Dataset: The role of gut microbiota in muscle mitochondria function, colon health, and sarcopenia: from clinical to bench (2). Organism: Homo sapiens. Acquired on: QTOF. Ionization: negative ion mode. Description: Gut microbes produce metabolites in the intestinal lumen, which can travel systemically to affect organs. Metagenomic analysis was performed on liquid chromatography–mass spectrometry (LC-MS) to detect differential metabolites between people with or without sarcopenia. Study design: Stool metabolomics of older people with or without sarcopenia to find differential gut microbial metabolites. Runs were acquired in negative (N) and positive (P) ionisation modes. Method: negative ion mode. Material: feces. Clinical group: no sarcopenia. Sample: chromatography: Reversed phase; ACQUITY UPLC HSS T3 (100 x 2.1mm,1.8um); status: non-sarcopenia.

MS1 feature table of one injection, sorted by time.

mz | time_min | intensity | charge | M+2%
198.907 | 4.16 | 3.0e2 | - | -
367.211 | 4.17 | 4.6e2 | - | -
168.887 | 4.17 | 4.3e2 | - | -
327.893 | 4.17 | 3.9e2 | - | -
177.845 | 4.17 | 3.7e2 | - | -
487.195 | 4.18 | 5.2e2 | - | -
550.191 | 4.18 | 4.3e2 | - | -
103.921 | 4.18 | 3.3e2 | - | -
197.903 | 4.18 | 3.3e2 | - | -
347.113 | 4.19 | 4.9e2 | - | -
189.956 | 4.19 | 4.9e2 | - | -
1036.991 | 4.19 | 2.6e2 | - | -
477.924 | 4.20 | 4.5e2 | - | -
170.885 | 4.20 | 4.1e2 | - | -
179.841 | 4.20 | 3.7e2 | - | -
310.129 | 4.20 | 2.9e2 | - | -
271.095 | 4.20 | 2.8e2 | - | -
475.924 | 4.20 | 4.6e2 | - | -
187.860 | 4.20 | 3.9e2 | - | -
351.064 | 4.20 | 3.7e2 | - | -
231.123 | 4.20 | 3.7e2 | - | -
983.989 | 4.20 | 3.4e2 | - | -
433.114 | 4.20 | 3.1e2 | - | -
405.189 | 4.21 | 4.1e2 | - | -
245.140 | 4.21 | 3.0e2 | - | -
439.945 | 4.21 | 2.7e2 | - | -
679.273 | 4.22 | 6.3e2 | - | -
526.019 | 4.23 | 1.1e3 | - | -
749.349 | 4.23 | 8.7e2 | - | -
490.043 | 4.23 | 5.2e2 | - | -
506.087 | 4.23 | 3.7e2 | - | -
483.130 | 4.24 | 1.2e3 | - | -
524.021 | 4.24 | 1.0e3 | - | -
488.045 | 4.24 | 8.6e2 | - | -
445.183 | 4.24 | 7.5e2 | - | -
421.138 | 4.24 | 6.6e2 | - | -
404.169 | 4.24 | 5.6e2 | - | -
376.066 | 4.24 | 4.5e2 | - | -
329.102 | 4.24 | 4.0e2 | - | -
386.158 | 4.24 | 3.8e2 | - | -
198.114 | 4.25 | 3.6e2 | - | -
341.070 | 4.25 | 3.3e2 | - | -
363.941 | 4.25 | 2.8e2 | - | -
207.066 | 4.26 | 7.6e2 | - | -
387.107 | 4.26 | 3.6e2 | - | -
311.149 | 4.26 | 3.5e2 | - | -
317.102 | 4.27 | 4.9e2 | - | -
199.097 | 4.27 | 4.6e2 | - | -
369.922 | 4.27 | 4.1e2 | - | -
135.045 | 4.27 | 4.0e2 | - | -
335.944 | 4.27 | 3.1e2 | - | -
315.123 | 4.28 | 1.1e3 | - | -
289.905 | 4.28 | 8.6e2 | - | -
333.946 | 4.28 | 4.8e2 | - | -
149.009 | 4.28 | 3.2e2 | - | -
425.054 | 4.28 | 3.2e2 | - | -
1036.991 | 4.28 | 3.2e2 | - | -
291.902 | 4.29 | 7.4e2 | - | -
310.130 | 4.29 | 3.7e2 | - | -
198.907 | 4.30 | 3.5e2 | - | -
103.920 | 4.30 | 2.7e2 | - | -
385.168 | 4.30 | 8.0e2 | - | -
158.847 | 4.30 | 4.2e2 | - | -
170.884 | 4.30 | 3.8e2 | - | -
222.832 | 4.30 | 3.7e2 | - | -
345.134 | 4.30 | 3.5e2 | - | -
534.196 | 4.31 | 4.9e2 | - | -
177.845 | 4.31 | 4.8e2 | - | -
193.815 | 4.31 | 4.2e2 | - | -
168.887 | 4.31 | 3.8e2 | - | -
573.101 | 4.32 | 5.1e2 | - | -
356.098 | 4.33 | 8.0e2 | - | -
120.076 | 4.34 | 7.8e2 | - | -
164.066 | 4.34 | 6.9e2 | - | -
220.097 | 4.34 | 4.9e2 | - | -
227.103 | 4.35 | 4.7e2 | - | -
357.098 | 4.36 | 5.3e2 | - | -
981.016 | 4.36 | 3.1e2 | - | -
359.113 | 4.37 | 4.2e2 | - | -
220.846 | 4.37 | 3.6e2 | - | -
335.161 | 4.38 | 9.6e2 | - | -
349.201 | 4.38 | 9.0e2 | - | -
195.067 | 4.38 | 6.4e2 | - | -
538.229 | 4.38 | 4.0e2 | - | -
243.124 | 4.39 | 8.0e2 | - | -
259.145 | 4.39 | 7.6e2 | - | -
265.108 | 4.39 | 7.4e2 | - | -
303.135 | 4.39 | 6.9e2 | - | -
450.016 | 4.39 | 5.0e2 | - | -
145.087 | 4.40 | 7.1e2 | - | -
99.926 | 4.40 | 3.8e2 | - | -
99.082 | 4.40 | 3.1e2 | - | -
173.118 | 4.40 | 2.8e2 | - | -
447.203 | 4.40 | 2.6e2 | - | -
424.123 | 4.40 | 6.3e2 | - | -
311.056 | 4.40 | 3.8e2 | - | -
163.040 | 4.40 | 3.5e2 | - | -
441.828 | 4.41 | 1.1e3 | - | -
439.831 | 4.41 | 1.1e3 | - | -
245.139 | 4.41 | 8.7e2 | - | -
232.984 | 4.41 | 6.2e2 | - | -
125.097 | 4.41 | 5.9e2 | - | -
443.825 | 4.41 | 5.4e2 | - | -
248.979 | 4.41 | 5.0e2 | - | -
343.212 | 4.41 | 4.7e2 | - | -
387.108 | 4.41 | 3.4e2 | - | -
500.264 | 4.42 | 1.0e3 | 1 | -
231.052 | 4.42 | 6.1e2 | - | -
503.155 | 4.42 | 4.2e2 | - | -
501.138 | 4.42 | 3.4e2 | - | -
232.058 | 4.43 | 3.1e2 | - | -
503.191 | 4.44 | 4.3e2 | - | -
431.092 | 4.44 | 2.8e2 | - | -
383.161 | 4.45 | 5.5e2 | - | -
222.829 | 4.45 | 3.5e2 | - | -
378.083 | 4.46 | 7.3e2 | - | -
385.161 | 4.46 | 3.0e2 | - | -
271.097 | 4.47 | 7.1e2 | - | -
380.097 | 4.47 | 6.1e2 | - | -
439.951 | 4.47 | 3.1e2 | - | -
269.082 | 4.48 | 7.4e2 | - | -
109.030 | 4.48 | 7.0e2 | - | -
552.207 | 4.48 | 4.8e2 | - | -
376.067 | 4.48 | 3.3e2 | - | -
525.187 | 4.48 | 2.9e2 | - | -
477.248 | 4.49 | 1.1e3 | - | -
392.098 | 4.49 | 9.8e2 | - | -
220.115 | 4.49 | 8.3e2 | - | -
381.191 | 4.49 | 5.1e2 | - | -
203.129 | 4.49 | 4.5e2 | - | -
258.819 | 4.49 | 3.1e2 | - | -
354.192 | 4.50 | 1.3e3 | - | -
160.106 | 4.50 | 4.7e2 | - | -
229.108 | 4.50 | 4.6e2 | - | -
269.045 | 4.50 | 4.3e2 | - | -
203.832 | 4.50 | 3.8e2 | - | -
103.920 | 4.50 | 3.3e2 | - | -
349.176 | 4.50 | 3.3e2 | - | -
117.020 | 4.50 | 4.2e2 | - | -
243.898 | 4.50 | 3.0e2 | - | -
144.045 | 4.51 | 5.5e2 | - | -
241.144 | 4.51 | 4.4e2 | - | -
355.081 | 4.51 | 3.9e2 | - | -
231.123 | 4.51 | 3.5e2 | - | -
139.113 | 4.52 | 2.7e2 | - | -
220.846 | 4.53 | 4.9e2 | - | -
341.116 | 4.53 | 4.5e2 | - | -
489.138 | 4.54 | 3.4e2 | - | -
344.004 | 4.54 | 2.9e2 | - | -
439.139 | 4.54 | 9.0e2 | - | -
415.178 | 4.54 | 7.9e2 | - | -
542.040 | 4.54 | 5.3e2 | - | -
507.051 | 4.54 | 5.0e2 | - | -
483.129 | 4.54 | 4.8e2 | - | -
379.146 | 4.54 | 3.8e2 | - | -
404.168 | 4.55 | 1.2e3 | 1 | -
377.149 | 4.55 | 1.0e3 | - | -
401.193 | 4.55 | 9.4e2 | - | -
540.042 | 4.55 | 6.2e2 | - | -
477.179 | 4.55 | 4.6e2 | - | -
471.200 | 4.55 | 4.4e2 | - | -
385.137 | 4.55 | 3.8e2 | - | -
983.990 | 4.55 | 3.2e2 | - | -
383.140 | 4.56 | 1.1e3 | - | -
293.102 | 4.56 | 7.1e2 | - | -
467.150 | 4.56 | 4.7e2 | - | -
343.212 | 4.56 | 3.7e2 | - | -
347.162 | 4.58 | 5.4e2 | - | -
361.092 | 4.59 | 4.8e2 | - | -
315.135 | 4.59 | 3.4e2 | - | -
340.212 | 4.59 | 6.4e2 | - | -
229.144 | 4.60 | 5.4e2 | - | -
135.045 | 4.60 | 4.7e2 | - | -
293.035 | 4.60 | 3.9e2 | - | -
283.967 | 4.61 | 6.2e2 | - | -
295.886 | 4.61 | 6.0e2 | - | -
297.883 | 4.61 | 5.8e2 | - | -
217.048 | 4.61 | 5.5e2 | - | -
285.964 | 4.61 | 4.7e2 | - | -
198.907 | 4.61 | 3.3e2 | - | -
380.146 | 4.62 | 7.9e2 | - | -
222.830 | 4.62 | 4.1e2 | - | -
257.166 | 4.63 | 7.1e2 | - | -
355.143 | 4.63 | 5.5e2 | - | -
245.139 | 4.64 | 5.5e2 | - | -
193.815 | 4.64 | 2.9e2 | - | -
289.160 | 4.64 | 2.6e2 | - | -
399.184 | 4.64 | 1.2e3 | - | -
445.189 | 4.64 | 9.2e2 | - | -
258.819 | 4.64 | 2.9e2 | - | -
313.071 | 4.65 | 1.3e3 | 1 | -
428.109 | 4.65 | 5.0e2 | - | -
179.841 | 4.65 | 4.5e2 | - | -
378.083 | 4.65 | 4.1e2 | - | -
359.170 | 4.65 | 4.1e2 | - | -
391.139 | 4.66 | 7.3e2 | - | -
376.067 | 4.66 | 4.2e2 | - | -
158.847 | 4.66 | 4.1e2 | - | -
201.113 | 4.66 | 3.8e2 | - | -
311.055 | 4.67 | 4.9e2 | - | -
330.155 | 4.68 | 3.2e2 | - | -
155.108 | 4.69 | 7.4e2 | - | -
209.081 | 4.69 | 5.9e2 | - | -
222.835 | 4.69 | 3.5e2 | - | -
201.025 | 4.69 | 2.8e2 | - | -
292.121 | 4.69 | 3.9e2 | - | -
364.159 | 4.69 | 3.8e2 | - | -
203.832 | 4.70 | 4.8e2 | - | -
382.161 | 4.70 | 3.6e2 | - | -
170.885 | 4.71 | 3.5e2 | - | -
239.128 | 4.72 | 6.8e2 | - | -
213.113 | 4.72 | 4.5e2 | - | -
329.102 | 4.72 | 4.5e2 | - | -
319.127 | 4.73 | 2.6e2 | - | -
199.098 | 4.74 | 1.2e3 | - | -
709.250 | 4.74 | 6.5e2 | 1 | -
380.146 | 4.74 | 1.2e3 | - | -
674.277 | 4.74 | 1.1e3 | 1 | -
611.283 | 4.74 | 9.1e2 | 1 | -
907.456 | 4.74 | 4.5e2 | - | -
168.887 | 4.74 | 4.5e2 | - | -
725.218 | 4.74 | 2.3e2 | - | -
545.311 | 4.75 | 9.7e2 | 1 | -
690.245 | 4.75 | 6.4e2 | - | -
647.259 | 4.75 | 5.8e2 | - | -
623.307 | 4.75 | 5.1e2 | - | -
135.046 | 4.76 | 3.0e2 | - | -
119.037 | 4.77 | 2.5e2 | - | -
383.925 | 4.78 | 5.6e2 | - | -
339.107 | 4.78 | 4.1e2 | - | -
421.900 | 4.79 | 5.3e2 | - | -
257.045 | 4.79 | 4.1e2 | - | -
385.924 | 4.79 | 3.9e2 | - | -
213.055 | 4.79 | 8.9e2 | - | -
215.071 | 4.79 | 7.7e2 | - | -
292.122 | 4.79 | 6.8e2 | - | -
419.901 | 4.79 | 3.4e2 | - | -
113.097 | 4.80 | 8.0e2 | - | -
269.093 | 4.80 | 4.7e2 | - | -
514.891 | 4.81 | 3.1e2 | - | -
122.894 | 4.81 | 2.9e2 | - | -
363.180 | 4.82 | 4.5e2 | - | -
187.861 | 4.82 | 3.0e2 | - | -
619.312 | 4.83 | 6.3e2 | - | -
117.020 | 4.84 | 5.1e2 | - | -
568.120 | 4.84 | 4.6e2 | - | -
119.948 | 4.84 | 3.5e2 | - | -
317.196 | 4.84 | 6.5e2 | - | -
570.118 | 4.84 | 4.7e2 | - | -
613.222 | 4.84 | 3.4e2 | - | -
387.184 | 4.85 | 1.2e3 | - | -
605.294 | 4.85 | 3.4e2 | - | -
445.189 | 4.86 | 1.3e3 | 1 | -
401.123 | 4.86 | 3.4e2 | - | -
319.191 | 4.87 | 1.0e3 | - | -
443.174 | 4.87 | 3.5e2 | - | -
253.827 | 4.87 | 3.4e2 | - | -
281.102 | 4.89 | 6.1e2 | - | -
647.199 | 4.89 | 3.9e2 | - | -
166.865 | 4.89 | 3.1e2 | - | -
612.228 | 4.89 | 7.5e2 | - | -
376.103 | 4.89 | 4.3e2 | - | -
571.213 | 4.89 | 3.5e2 | - | -
256.821 | 4.90 | 3.6e2 | - | -
138.019 | 4.91 | 1.3e3 | - | -
224.827 | 4.92 | 4.2e2 | - | -
551.157 | 4.92 | 3.6e2 | - | -
364.139 | 4.93 | 1.2e3 | - | -
297.134 | 4.93 | 1.1e3 | - | -
354.202 | 4.93 | 8.6e2 | - | -
303.217 | 4.93 | 6.4e2 | - | -
337.120 | 4.93 | 6.2e2 | - | -
653.336 | 4.93 | 4.9e2 | - | -
255.150 | 4.94 | 5.6e2 | - | -
426.191 | 4.94 | 3.8e2 | - | -
115.077 | 4.94 | 5.1e2 | - | -
677.299 | 4.94 | 4.7e2 | - | -
647.289 | 4.95 | 8.6e2 | 2 | -
253.050 | 4.95 | 6.9e2 | - | -
665.279 | 4.95 | 6.0e2 | 1 | -
219.795 | 4.95 | 3.9e2 | - | -
234.113 | 4.96 | 7.9e2 | - | -
701.367 | 4.96 | 4.3e2 | - | -
177.845 | 4.96 | 4.0e2 | - | -
514.891 | 4.96 | 2.9e2 | - | -
159.102 | 4.97 | 4.3e2 | - | -
363.181 | 4.98 | 8.0e2 | - | -
355.168 | 4.99 | 4.5e2 | - | -
269.175 | 4.99 | 4.0e2 | - | -
567.198 | 4.99 | 6.1e2 | - | -
215.129 | 4.99 | 4.2e2 | - | -
255.066 | 5.01 | 8.9e2 | - | -
125.874 | 5.01 | 5.5e2 | - | -
443.173 | 5.03 | 7.9e2 | - | -
306.136 | 5.03 | 3.9e2 | - | -
119.037 | 5.03 | 3.0e2 | - | -
443.256 | 5.04 | 4.8e2 | - | -
435.270 | 5.04 | 3.1e2 | - | -
254.948 | 5.04 | 2.5e2 | - | -
351.134 | 5.04 | 1.0e3 | - | -
243.123 | 5.04 | 3.2e2 | - | -
247.155 | 5.05 | 3.9e2 | - | -
252.572 | 5.05 | 3.9e2 | - | -
577.230 | 5.06 | 7.4e2 | - | -
473.216 | 5.06 | 4.5e2 | - | -
245.139 | 5.06 | 2.8e2 | - | -
193.087 | 5.08 | 8.1e2 | - | -
268.953 | 5.08 | 2.7e2 | - | -
383.153 | 5.08 | 6.8e2 | - | -
458.273 | 5.08 | 3.1e2 | - | -
257.045 | 5.10 | 6.4e2 | - | -
213.113 | 5.10 | 4.1e2 | - | -
127.871 | 5.10 | 3.9e2 | - | -
273.170 | 5.10 | 3.9e2 | - | -
173.086 | 5.10 | 3.8e2 | - | -
122.894 | 5.11 | 3.6e2 | - | -
222.831 | 5.13 | 4.6e2 | - | -
487.236 | 5.13 | 4.1e2 | - | -
390.057 | 5.13 | 5.0e2 | - | -
359.169 | 5.13 | 3.6e2 | - | -
334.132 | 5.14 | 7.2e2 | - | -
304.078 | 5.15 | 1.1e3 | - | -
981.015 | 5.15 | 3.8e2 | - | -
349.084 | 5.16 | 7.8e2 | - | -
465.284 | 5.16 | 5.6e2 | - | -
427.100 | 5.16 | 5.1e2 | - | -
528.279 | 5.16 | 3.5e2 | - | -
201.889 | 5.16 | 2.9e2 | - | -
447.204 | 5.17 | 6.4e2 | - | -
500.266 | 5.17 | 3.9e2 | - | -
194.956 | 5.17 | 3.4e2 | - | -
117.929 | 5.17 | 3.1e2 | - | -
173.083 | 5.18 | 4.5e2 | - | -
245.895 | 5.18 | 3.1e2 | - | -
166.866 | 5.18 | 3.7e2 | - | -
201.834 | 5.20 | 8.6e2 | - | -
343.082 | 5.20 | 3.0e2 | - | -
399.184 | 5.21 | 1.0e3 | - | -
789.375 | 5.21 | 8.1e2 | - | -
726.381 | 5.21 | 7.0e2 | - | -
253.827 | 5.21 | 2.9e2 | - | -
762.358 | 5.22 | 6.1e2 | - | -
224.061 | 5.22 | 3.9e2 | - | -
536.212 | 5.23 | 8.6e2 | - | -
509.193 | 5.23 | 6.1e2 | - | -
319.191 | 5.23 | 4.6e2 | - | -
441.239 | 5.23 | 5.9e2 | - | -
215.071 | 5.23 | 5.2e2 | - | -
299.980 | 5.23 | 3.0e2 | - | -
351.134 | 5.24 | 4.3e2 | - | -
173.013 | 5.24 | 4.1e2 | - | -
119.037 | 5.24 | 2.4e2 | - | -
127.113 | 5.25 | 5.0e2 | - | -
257.139 | 5.25 | 3.0e2 | - | -
222.832 | 5.26 | 3.9e2 | - | -
168.030 | 5.27 | 7.6e2 | - | -
445.189 | 5.27 | 7.6e2 | - | -
489.281 | 5.27 | 4.6e2 | - | -
201.025 | 5.27 | 3.6e2 | - | -
568.120 | 5.28 | 9.7e2 | - | -
570.117 | 5.28 | 8.1e2 | - | -
381.227 | 5.28 | 5.1e2 | - | -
532.142 | 5.28 | 5.1e2 | - | -
815.564 | 5.28 | 4.9e2 | - | -
534.141 | 5.28 | 4.9e2 | - | -
465.237 | 5.28 | 4.6e2 | - | -
491.284 | 5.28 | 3.7e2 | - | -
492.256 | 5.28 | 5.0e2 | - | -
373.186 | 5.29 | 5.5e2 | - | -
116.051 | 5.29 | 4.5e2 | - | -
348.912 | 5.29 | 3.1e2 | - | -
247.025 | 5.30 | 4.5e2 | - | -
212.054 | 5.31 | 1.1e3 | - | -
464.301 | 5.31 | 8.8e2 | - | -
289.915 | 5.31 | 4.5e2 | - | -
269.087 | 5.31 | 4.1e2 | - | -
264.127 | 5.31 | 3.2e2 | - | -
353.128 | 5.32 | 1.3e3 | - | -
115.077 | 5.32 | 9.2e2 | - | -
185.035 | 5.32 | 8.5e2 | - | -
277.142 | 5.32 | 8.2e2 | - | -
429.194 | 5.32 | 7.7e2 | - | -
261.021 | 5.32 | 5.6e2 | - | -
393.194 | 5.33 | 5.6e2 | - | -
287.918 | 5.33 | 5.5e2 | - | -
596.776 | 5.33 | 2.6e2 | - | -
649.367 | 5.34 | 4.3e2 | - | -
265.050 | 5.34 | 3.7e2 | - | -
584.251 | 5.34 | 3.6e2 | - | -
119.037 | 5.34 | 3.0e2 | - | -
330.138 | 5.36 | 6.0e2 | - | -
241.144 | 5.36 | 4.7e2 | - | -
297.983 | 5.38 | 5.1e2 | - | -
568.120 | 5.38 | 3.7e2 | - | -
259.060 | 5.38 | 9.4e2 | - | -
445.190 | 5.38 | 7.2e2 | - | -
439.139 | 5.38 | 3.6e2 | - | -
981.015 | 5.38 | 3.5e2 | - | -
484.026 | 5.39 | 5.2e2 | - | -
470.274 | 5.39 | 4.3e2 | - | -
